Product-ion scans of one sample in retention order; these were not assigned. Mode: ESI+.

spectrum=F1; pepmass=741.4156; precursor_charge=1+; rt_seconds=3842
mass	Int. [%]
294.347	7
339.971	19
341.014	14
341.949	24
347.301	34
348.369	12
349.387	22
365.368	96
366.341	41
367.366	69
371.431	12
439.392	9
440.363	6
453.288	7
467.319	63
468.481	37
475.396	7
551.523	12
552.524	12
565.559	6
615.673	9
624.775	6
681.889	9
683.706	11
705.687	12
722.790	46
723.729	100
724.398	82

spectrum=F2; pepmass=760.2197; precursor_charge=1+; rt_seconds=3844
mass	Int. [%]
147.066	19
149.045	81
184.074	100
221.085	51
222.085	13
223.081	13
225.043	34
239.096	20
281.051	81
282.052	29
283.049	41
299.062	65
300.063	25
301.060	33
341.018	46
342.019	25
343.016	38
344.977	13
355.071	30
356.071	19
357.069	30
359.029	40
360.029	20
361.027	32
415.037	32
416.037	22
417.036	48
431.088	14

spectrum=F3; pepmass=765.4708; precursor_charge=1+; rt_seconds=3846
mass	Int. [%]
283.073	6
284.091	4
322.024	25
322.955	9
323.964	30
390.482	28
391.436	20
407.437	100
408.448	71
409.436	82
410.488	5
431.052	5
506.272	7
507.147	5
508.058	13
510.228	7
540.723	4
580.493	20
619.566	7
632.669	5
641.634	7
707.716	7
709.672	16
730.709	7
746.077	5
746.888	11
747.827	36
748.489	72

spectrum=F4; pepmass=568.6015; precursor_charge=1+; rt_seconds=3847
mass	Int. [%]
240.304	5
254.273	6
267.327	82
268.284	100
269.305	12
282.354	5
296.353	57
297.333	5
300.360	27
301.360	16
312.360	13
382.428	5
506.614	8
508.527	8
522.638	16
532.621	9
549.610	12
550.635	65
551.630	18

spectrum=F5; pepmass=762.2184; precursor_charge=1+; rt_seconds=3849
mass	Int. [%]
147.066	25
149.045	98
151.042	37
184.074	90
221.085	53
223.081	35
225.043	30
227.039	21
281.051	65
282.051	50
283.049	100
284.050	21
299.062	55
300.063	42
301.059	71
341.018	28
342.019	30
343.016	73
344.017	26
345.014	21
357.067	48
359.032	27
360.028	26
361.026	58
362.026	22
417.035	56
418.034	33
419.034	33

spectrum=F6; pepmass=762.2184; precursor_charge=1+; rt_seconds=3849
mass	Int. [%]
184.190	9
281.036	57
282.092	43
283.053	79
283.996	32
285.000	19
299.019	17
300.035	8
301.024	19
341.053	7
343.104	18
345.100	7
356.092	9
357.167	15
359.134	8
417.114	10
429.112	14
430.163	21
431.099	55
432.095	26
433.186	36
503.031	8
504.127	26
505.136	90
506.125	58
507.135	100
620.843	11
745.061	14

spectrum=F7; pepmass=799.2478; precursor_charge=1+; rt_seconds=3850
mass	Int. [%]
184.056	40
185.122	7
379.409	5
427.389	11
473.109	5
515.371	6
530.581	5
559.678	4
615.740	12
629.702	5
632.803	5
635.822	5
643.780	6
657.727	41
658.797	38
686.566	8
711.843	5
738.360	5
739.771	100
740.840	35
741.804	11
762.929	4
763.870	11
781.025	53
781.926	77
782.814	8

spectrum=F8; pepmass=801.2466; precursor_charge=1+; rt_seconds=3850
mass	Int. [%]
184.041	100
427.734	10
489.435	4
527.277	4
530.499	4
533.519	8
534.613	4
561.254	5
572.736	5
600.679	4
639.738	4
659.711	34
660.664	15
688.654	4
697.734	4
699.766	4
727.912	6
741.664	17
742.718	13
743.722	6
753.723	4
754.797	6
755.802	8
766.879	8
769.813	8
780.515	5
782.813	68
783.698	58

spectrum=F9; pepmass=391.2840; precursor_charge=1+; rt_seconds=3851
mass	Int. [%]
113.145	29
149.017	100
167.024	19
261.114	15
279.178	89
373.355	6

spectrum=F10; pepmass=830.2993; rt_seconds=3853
mass	Int. [%]
184.056	100
185.092	19
645.512	7
688.797	6
689.704	25
772.850	4
787.738	13
811.803	13
812.848	8

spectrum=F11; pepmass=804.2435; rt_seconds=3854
mass	Int. [%]
184.083	100
185.051	15
619.536	6
661.842	6
662.730	54
663.701	46
680.740	6
785.795	10
786.899	12

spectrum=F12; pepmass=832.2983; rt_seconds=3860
mass	Int. [%]
120.965	4
164.009	16
184.074	100
185.077	17
186.078	10
311.295	74
475.451	5
669.620	6
691.603	8
789.578	30

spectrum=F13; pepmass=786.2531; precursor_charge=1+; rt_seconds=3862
mass	Int. [%]
184.065	24
390.258	6
391.319	6
392.265	26
393.279	30
394.335	11
474.367	8
475.374	9
644.623	8
645.639	100
767.734	30
768.699	14

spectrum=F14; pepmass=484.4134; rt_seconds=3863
mass	Int. [%]
187.087	5
216.242	6
232.169	38
233.234	10
272.266	51
356.425	100
441.530	5
466.532	15
467.436	34

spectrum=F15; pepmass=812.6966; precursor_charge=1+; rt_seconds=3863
mass	Int. [%]
184.074	100
185.077	4
207.998	21
264.269	9
419.352	8
420.356	15
421.359	10
605.552	7
671.632	4

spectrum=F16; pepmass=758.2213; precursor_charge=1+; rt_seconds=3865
mass	Int. [%]
147.066	14
149.045	67
167.056	9
207.032	8
221.085	50
223.064	4
225.043	29
239.095	18
267.000	6
281.051	100
285.010	13
299.062	82
326.966	12
341.018	69
344.977	17
355.070	47
359.029	57
400.985	6
415.037	61
429.089	17
475.003	7
503.108	4

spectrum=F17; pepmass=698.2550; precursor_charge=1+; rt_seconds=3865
mass	Int. [%]
147.066	11
149.045	48
167.055	7
207.033	19
209.012	4
221.085	100
225.043	62
239.095	35
281.051	38
295.103	35
299.062	32
355.070	9
369.122	14

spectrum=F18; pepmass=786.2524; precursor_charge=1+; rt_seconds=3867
mass	Int. [%]
184.060	100
603.562	53
645.738	9
646.702	89
647.704	26
727.868	5
728.791	4
769.832	36
770.816	27

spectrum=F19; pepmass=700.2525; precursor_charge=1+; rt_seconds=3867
mass	Int. [%]
147.066	18
149.045	77
150.044	9
151.042	14
167.055	10
207.033	26
208.033	5
209.028	8
221.085	100
222.085	26
223.081	32
225.043	83
226.043	22
227.039	27
239.095	34
240.096	10
241.092	11
281.051	37
282.052	15
283.049	21
295.103	8
297.101	5
299.062	28
300.063	11
301.059	18
357.068	5

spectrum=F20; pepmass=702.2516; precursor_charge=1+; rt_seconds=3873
mass	Int. [%]
147.066	24
149.045	100
150.044	19
151.042	48
167.055	12
207.032	27
208.033	12
209.028	20
221.085	100
222.085	50
223.081	81
224.082	17
225.043	86
226.043	44
227.040	77
228.039	13
239.095	37
240.096	20
241.092	28
281.051	30
282.052	23
283.048	46
284.049	15
285.045	12
299.062	21
300.062	17
301.059	39
302.060	11

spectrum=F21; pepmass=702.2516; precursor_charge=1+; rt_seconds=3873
mass	Int. [%]
207.086	7
209.048	10
221.064	33
222.073	21
223.040	35
224.120	9
225.024	9
241.023	4
281.115	5
283.079	6
295.065	26
296.122	23
297.080	49
298.113	15
299.052	12
369.109	19
370.109	19
371.095	56
372.081	25
373.093	30
445.125	13
446.141	8
447.228	10
521.080	4
683.748	20
685.074	100

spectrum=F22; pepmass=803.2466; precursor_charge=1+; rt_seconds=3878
mass	Int. [%]
184.045	90
661.704	100
662.711	28
784.829	9
785.867	7

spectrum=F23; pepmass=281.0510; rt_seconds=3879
mass	Int. [%]
149.094	17
150.097	10
151.063	20
163.213	5
167.200	4
205.229	25
206.097	37
207.176	100
223.210	9
235.211	9
245.237	18
262.304	4
263.226	54
264.268	4
267.072	6

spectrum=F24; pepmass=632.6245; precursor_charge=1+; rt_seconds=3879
mass	Int. [%]
95.085	5
252.269	13
253.272	12
264.269	97
265.272	100
266.276	21
282.279	24
283.283	25
284.285	4
613.611	9
614.616	5
632.633	8

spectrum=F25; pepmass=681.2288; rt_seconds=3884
mass	Int. [%]
239.940	12
340.344	6
341.410	13
383.437	5
384.450	12
392.659	6
407.409	6
411.464	5
415.472	6
496.754	5
539.313	5
551.699	4
576.686	7
618.817	6
620.739	5
621.704	10
622.731	9
623.771	8
625.590	100
634.792	6
635.778	5
645.807	10
646.681	5
650.927	5
653.720	6
662.780	82
663.734	87
664.685	20

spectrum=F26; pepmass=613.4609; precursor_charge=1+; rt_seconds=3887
mass	Int. [%]
264.269	73
265.272	29
389.211	14
445.274	100
483.326	6
496.546	10
500.329	28
501.337	98
539.388	16
557.400	73
613.464	18

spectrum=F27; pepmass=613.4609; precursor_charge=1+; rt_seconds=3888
mass	Int. [%]
264.300	32
265.298	8
501.390	28
557.421	100

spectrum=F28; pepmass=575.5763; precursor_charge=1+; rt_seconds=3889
mass	Int. [%]
137.097	7
211.168	8
225.254	10
239.203	11
252.293	7
253.227	11
267.313	13
281.204	14
295.260	13
309.263	14
323.245	18
337.273	14
351.292	16
365.303	17
379.335	14
393.356	13
407.362	15
421.412	10
435.406	13
449.433	13
463.378	9
477.573	9
491.497	12
505.430	10
519.524	11
529.567	8
539.587	9
557.591	100

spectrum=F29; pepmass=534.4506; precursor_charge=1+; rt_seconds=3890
mass	Int. [%]
155.195	11
296.343	11
366.281	11
422.488	10
436.493	12
450.515	16
475.549	8
476.555	17
478.547	18
498.598	10
504.405	7
516.610	100
517.589	29

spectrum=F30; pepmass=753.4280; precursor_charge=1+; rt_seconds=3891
mass	Int. [%]
340.023	22
361.444	33
379.414	100
736.307	35

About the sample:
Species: Homo sapiens
Acquired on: LTQ Orbitrap Velos
Study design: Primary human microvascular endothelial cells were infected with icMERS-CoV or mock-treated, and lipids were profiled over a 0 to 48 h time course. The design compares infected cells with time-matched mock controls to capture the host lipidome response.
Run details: method: lipidomics, positive mode, HSS T3 column, LTQ Orbitrap Velos; material: primary human microvascular endothelial cells; time: 36 h; treatment: icMERS-CoV infection; extract: MPLEx chloroform phase (lipids)
Study: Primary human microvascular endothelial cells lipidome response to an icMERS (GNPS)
